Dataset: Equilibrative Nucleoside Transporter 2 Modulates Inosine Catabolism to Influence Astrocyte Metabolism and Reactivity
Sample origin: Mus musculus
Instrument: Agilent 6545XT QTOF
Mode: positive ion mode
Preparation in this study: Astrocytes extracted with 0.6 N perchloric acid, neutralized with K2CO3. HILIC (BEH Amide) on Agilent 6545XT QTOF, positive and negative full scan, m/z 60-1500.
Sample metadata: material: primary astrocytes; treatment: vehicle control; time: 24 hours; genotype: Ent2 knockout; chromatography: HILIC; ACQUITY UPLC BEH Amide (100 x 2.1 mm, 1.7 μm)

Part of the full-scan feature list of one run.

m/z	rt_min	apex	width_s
79.054	4.73	3.3e2	15
121.064	4.74	2.6e2	5
162.899	4.75	5.2e2	26
178.873	4.76	8.7e2	25
59.060	4.76	3.9e2	7
139.075	4.76	3.8e2	8
123.055	4.76	3.8e2	5
75.092	4.76	3.2e2	15
109.065	4.76	2.8e2	4
125.071	4.76	3.6e2	24
298.813	4.78	8.5e2	24
354.778	4.78	5.3e2	22
120.065	4.79	1.0e3	3
102.055	4.79	3.6e2	7
200.094	4.80	1.3e3	2
249.108	4.80	1.0e3	4
404.776	4.80	3.8e2	8
436.724	4.81	3.9e2	7
142.142	4.81	6.1e2	60
213.207	4.81	3.2e2	10
143.117	4.81	3.0e2	6
56.049	4.82	3.0e2	4
153.138	4.83	4.9e2	44
100.113	4.84	5.7e2	4
308.091	4.85	1.3e3	3
346.047	4.85	1.0e3	3
103.955	4.85	7.0e2	16
330.073	4.85	5.4e2	2
463.958	4.85	5.1e2	3
447.985	4.86	5.2e2	3
429.238	4.86	3.1e2	3
436.138	4.87	1.1e3	4
157.169	4.87	3.1e2	21
261.174	4.88	7.1e2	36
130.050	4.90	5.1e2	12
436.724	4.90	3.0e2	4
112.076	4.90	2.6e2	3
109.064	4.91	4.3e2	9
124.076	4.92	4.2e2	9
338.805	4.93	6.8e2	22
404.776	4.93	4.3e2	12
471.102	4.94	1.4e3	3
75.092	4.94	3.9e2	15
225.131	4.95	5.9e2	60
246.181	4.95	3.9e2	4
169.086	4.95	3.2e2	4
130.159	4.96	6.8e2	55
560.078	4.96	3.4e2	2
101.060	4.96	3.0e2	4
108.080	4.96	3.0e2	6
58.065	4.97	9.5e2	66
266.865	4.97	5.0e2	12
286.213	4.97	3.3e2	10
157.169	4.97	3.1e2	5
127.075	4.97	2.4e2	6
282.839	4.98	7.0e2	22
82.914	4.98	5.2e2	81
420.751	4.98	4.7e2	21
152.070	4.98	3.6e2	23
300.811	4.98	2.8e2	4
98.975	4.99	6.7e2	68
370.052	5.01	7.2e2	3
122.081	5.01	3.4e2	3
139.095	5.01	3.0e2	4
165.054	5.01	3.0e2	4
426.047	5.02	1.3e3	3
468.093	5.02	1.2e3	3
386.024	5.02	7.7e2	4
95.060	5.02	4.1e2	21
423.981	5.03	5.0e2	2
408.007	5.03	4.8e2	3
202.180	5.04	5.4e2	63
322.259	5.04	4.3e2	25
143.117	5.04	2.5e2	5
515.154	5.05	6.7e2	3
119.035	5.05	4.1e2	3
251.982	5.05	2.3e2	5
99.081	5.06	1.2e3	55
144.927	5.06	1.0e3	24
322.831	5.06	4.6e2	21
147.169	5.07	7.4e2	29
79.054	5.07	4.4e2	25
159.168	5.09	8.5e2	28
705.979	5.10	5.1e2	2
123.117	5.10	2.9e2	3
156.149	5.11	7.8e2	74
333.195	5.11	5.7e2	5
78.985	5.11	5.6e2	11
429.239	5.11	4.7e2	28
102.055	5.11	3.2e2	8
375.098	5.11	1.1e3	5
466.131	5.11	6.2e2	2
138.055	5.11	5.5e2	3
446.135	5.11	5.3e2	4
144.065	5.11	3.8e2	3
652.051	5.11	3.6e2	3
157.169	5.11	2.8e2	5
630.069	5.12	1.5e3	4
123.055	5.12	1.0e3	5
668.024	5.12	9.6e2	4
683.998	5.12	7.8e2	4
95.086	5.12	6.5e2	44
186.076	5.12	6.4e2	3
109.101	5.12	5.3e2	39
169.086	5.12	4.3e2	20
116.071	5.12	3.7e2	3
103.086	5.12	3.1e2	5
155.070	5.12	3.1e2	4
111.044	5.12	2.7e2	4
111.080	5.13	5.6e2	32
122.081	5.13	5.5e2	20
702.069	5.13	5.1e2	3
104.071	5.13	4.9e2	5
437.302	5.13	4.7e2	27
182.081	5.13	4.5e2	5
427.377	5.13	4.1e2	10
686.095	5.13	4.0e2	3
128.070	5.13	3.9e2	8
119.087	5.13	3.8e2	6
130.050	5.13	3.6e2	2
115.076	5.13	3.6e2	9
86.060	5.14	7.7e2	17
402.097	5.14	4.6e2	3
320.218	5.14	3.8e2	6
156.077	5.14	3.6e2	4
212.841	5.15	6.4e2	4
196.868	5.16	7.0e2	4
125.071	5.16	3.6e2	8
100.076	5.16	3.6e2	9
81.070	5.16	6.2e2	31
142.142	5.16	5.0e2	14
109.076	5.16	4.6e2	74
125.107	5.17	1.1e3	65
138.066	5.17	6.4e2	40
140.126	5.17	3.3e2	4
213.208	5.17	3.2e2	6
186.197	5.17	2.6e2	2
322.830	5.18	3.5e2	2
144.927	5.19	9.4e2	5
103.955	5.19	5.9e2	34
298.813	5.19	4.2e2	4
178.874	5.20	6.4e2	5
75.092	5.20	3.1e2	4
282.839	5.21	5.1e2	3
107.086	5.21	3.4e2	6
404.778	5.21	2.7e2	2
59.061	5.21	6.4e2	31
384.980	5.23	6.8e2	2
172.181	5.23	6.6e2	14
549.052	5.23	4.6e2	2
422.935	5.23	3.5e2	2
402.097	5.23	3.2e2	9
153.091	5.23	2.8e2	5
324.058	5.23	2.8e2	2
511.095	5.24	1.5e3	3
325.043	5.24	6.1e2	2
347.025	5.24	5.5e2	2
400.953	5.24	4.7e2	2
127.075	5.24	2.9e2	5
103.086	5.24	2.7e2	4
184.073	5.26	9.0e2	5
446.134	5.26	6.0e2	9
490.225	5.26	5.3e2	2
700.149	5.26	1.1e3	2
180.088	5.26	5.4e2	2
182.081	5.26	3.6e2	12
137.097	5.26	3.5e2	5
234.025	5.27	1.5e3	3
194.033	5.27	1.4e3	3
672.068	5.27	1.1e3	2
98.000	5.27	9.2e2	2
87.055	5.27	6.9e2	2
694.049	5.27	5.1e2	2
148.060	5.27	3.4e2	3
483.016	5.27	3.3e2	2
656.095	5.28	1.0e3	2
314.056	5.28	5.8e2	2
227.125	5.28	4.4e2	3
498.988	5.28	3.2e2	2
564.082	5.29	1.0e3	2
298.096	5.30	1.0e3	7
548.108	5.30	6.6e2	2
463.317	5.30	5.7e2	29
102.055	5.30	5.4e2	8
253.969	5.30	4.8e2	3
91.054	5.30	4.6e2	53
212.851	5.30	3.3e2	2
264.090	5.30	3.2e2	2
337.142	5.30	2.6e2	3
375.098	5.31	1.2e3	10
196.877	5.31	5.1e2	2
101.060	5.31	4.3e2	22
109.065	5.31	4.0e2	4
115.075	5.31	3.6e2	10
155.070	5.31	3.3e2	9
160.901	5.32	1.5e3	5
144.927	5.32	5.2e2	5
99.044	5.33	5.6e2	31
182.117	5.33	3.6e2	4
152.070	5.33	3.0e2	6
447.067	5.34	1.2e3	3
362.015	5.34	7.2e2	3
346.041	5.34	7.0e2	3
465.333	5.34	3.3e2	11
119.087	5.34	2.4e2	4
424.965	5.35	9.2e2	4
139.075	5.35	4.1e2	23
261.174	5.35	3.8e2	5
124.076	5.35	3.2e2	5
165.054	5.35	2.9e2	4
349.054	5.35	1.4e3	4
97.028	5.35	1.3e3	5
408.992	5.35	1.3e3	4
446.947	5.35	6.3e2	3
405.009	5.35	5.4e2	4
113.115	5.35	4.8e2	5
697.099	5.35	4.5e2	2
430.973	5.35	4.4e2	3
200.095	5.35	4.3e2	11
393.018	5.35	4.1e2	2
116.107	5.36	9.3e2	34
113.060	5.36	4.0e2	34
143.154	5.36	4.0e2	5
99.100	5.36	3.9e2	5
199.144	5.36	3.9e2	4
468.928	5.36	3.5e2	2
176.875	5.37	9.5e2	5
125.071	5.37	4.7e2	11
121.101	5.37	4.0e2	40
129.102	5.37	3.9e2	7
123.055	5.37	3.4e2	4
55.054	5.38	5.4e2	60
75.092	5.38	3.6e2	4
107.086	5.38	3.2e2	9
116.071	5.39	8.7e2	6
104.071	5.39	4.3e2	10
282.100	5.39	4.0e2	5
201.102	5.40	7.8e2	9
139.051	5.40	6.0e2	8
167.107	5.40	5.4e2	40
103.086	5.40	3.3e2	7
109.064	5.40	4.6e2	4
122.097	5.40	4.1e2	64
427.376	5.40	3.9e2	7
100.076	5.40	3.1e2	4
149.024	5.41	8.4e2	38
294.854	5.41	5.7e2	3
250.987	5.41	3.3e2	3
174.896	5.42	1.1e3	8
158.922	5.44	6.5e2	8
400.899	5.44	4.7e2	5
120.966	5.44	4.6e2	3
416.859	5.45	6.8e2	4
256.899	5.45	3.1e2	2
302.923	5.45	3.8e2	3
280.963	5.46	6.5e2	5
80.974	5.46	3.3e2	3
465.991	5.49	1.5e3	3
348.070	5.49	8.1e2	4
512.039	5.49	4.1e2	4
450.018	5.50	1.3e3	3
200.095	5.51	4.0e2	2
203.149	5.51	3.9e2	3
294.853	5.51	3.6e2	2
165.054	5.52	3.6e2	12
324.059	5.53	5.8e2	4
164.008	5.55	1.5e3	5
283.045	5.55	1.3e3	3
305.027	5.55	1.2e3	4
137.097	5.56	2.7e2	5
321.000	5.57	6.7e2	4
121.101	5.57	6.3e2	12
532.186	5.57	4.6e2	2
217.938	5.58	6.9e2	7
120.965	5.58	6.5e2	6
111.080	5.58	5.1e2	6
109.101	5.58	4.6e2	13
185.990	5.58	4.2e2	8
139.051	5.58	3.4e2	3
223.977	5.59	9.2e2	19
342.982	5.59	3.8e2	3
101.060	5.59	3.7e2	11
169.085	5.59	3.6e2	13
107.086	5.59	3.2e2	5
99.044	5.60	4.1e2	14
427.377	5.60	3.5e2	12
425.362	5.60	3.2e2	6
201.963	5.60	1.1e3	7
123.055	5.60	5.0e2	9
155.070	5.60	3.4e2	10
84.045	5.61	8.3e2	11
59.060	5.61	3.9e2	6
138.066	5.61	3.9e2	12
127.075	5.61	3.9e2	10
113.060	5.61	3.7e2	13
139.075	5.61	3.0e2	9
250.986	5.61	2.8e2	5
86.060	5.62	4.8e2	11
211.038	5.62	4.5e2	2
109.076	5.62	4.0e2	9
95.086	5.63	6.7e2	15
346.126	5.63	5.8e2	4
130.050	5.63	5.1e2	8
119.087	5.63	3.0e2	5
201.102	5.64	7.3e2	11
111.080	5.64	6.1e2	5
152.057	5.64	5.1e2	2
77.038	5.64	4.9e2	70
110.071	5.65	6.3e2	13
91.054	5.65	4.7e2	12
142.947	5.65	4.4e2	6
182.081	5.65	4.1e2	12
125.071	5.65	3.1e2	9
158.922	5.65	4.8e2	7
180.904	5.65	3.9e2	4
251.982	5.65	3.8e2	18
112.076	5.65	3.1e2	3
174.896	5.66	9.0e2	6
81.070	5.66	6.4e2	15
111.044	5.66	4.6e2	7
109.064	5.66	4.5e2	12
137.097	5.66	3.1e2	2
152.070	5.66	3.0e2	7
278.880	5.67	6.4e2	4
399.347	5.67	6.3e2	15
196.877	5.67	5.1e2	5
294.854	5.67	4.9e2	5
128.070	5.67	4.0e2	7
123.117	5.67	3.1e2	4
291.129	5.68	3.9e2	2
139.050	5.68	3.4e2	4
107.086	5.68	3.2e2	3
132.076	5.69	4.6e2	11
200.094	5.69	4.0e2	8
115.076	5.69	3.8e2	5
153.138	5.69	2.5e2	3
100.076	5.70	3.2e2	7
750.149	5.70	5.9e2	2
79.054	5.70	3.8e2	14
205.154	5.71	1.1e3	11
342.016	5.73	6.7e2	7
158.951	5.74	4.7e2	12
357.962	5.74	4.4e2	7
469.151	5.75	7.0e2	4
56.049	5.75	6.6e2	7
451.141	5.75	1.0e3	5
405.095	5.75	1.0e3	5
304.097	5.75	1.0e3	8
287.089	5.75	6.9e2	9
244.039	5.76	7.3e2	7
366.053	5.76	6.5e2	8
102.091	5.76	4.7e2	5
326.013	5.77	6.0e2	8
162.955	5.77	3.7e2	6
341.987	5.78	1.0e3	7
408.071	5.78	4.1e2	5
59.061	5.79	5.3e2	8
290.145	5.80	4.9e2	3
300.005	5.80	3.0e2	3
771.884	5.80	4.8e2	3
115.123	5.80	3.9e2	6
85.084	5.80	3.9e2	3
1028.838	5.80	3.8e2	2
771.632	5.81	4.9e2	3
158.165	5.82	1.5e3	9
112.112	5.82	4.8e2	3
180.904	5.82	3.7e2	4
109.076	5.82	3.3e2	5
116.071	5.83	7.8e2	3
174.896	5.83	4.1e2	4
129.102	5.83	3.2e2	5
89.108	5.84	1.1e3	10
212.851	5.84	3.8e2	3
165.054	5.84	3.4e2	3
152.070	5.84	3.3e2	5
153.138	5.84	2.7e2	3
196.877	5.85	5.3e2	4
111.080	5.85	4.3e2	4
104.071	5.85	4.1e2	3
744.088	5.85	3.8e2	4
743.084	5.85	8.6e2	6
110.096	5.85	3.4e2	5
153.091	5.86	4.0e2	13
726.151	5.87	6.1e2	3
547.957	5.87	4.8e2	5
691.066	5.87	3.6e2	3
55.054	5.87	3.3e2	5
1014.995	5.89	1.4e3	4
1036.975	5.89	5.9e2	4
1052.950	5.89	4.2e2	4
337.141	5.90	3.7e2	6
111.044	5.90	3.3e2	10
408.178	5.90	2.8e2	2
583.913	5.91	7.4e2	9
182.081	5.91	6.7e2	9
123.116	5.91	2.9e2	13
567.938	5.92	1.3e3	9
258.110	5.92	1.2e3	10
712.189	5.93	7.6e2	2
551.965	5.94	7.0e2	11
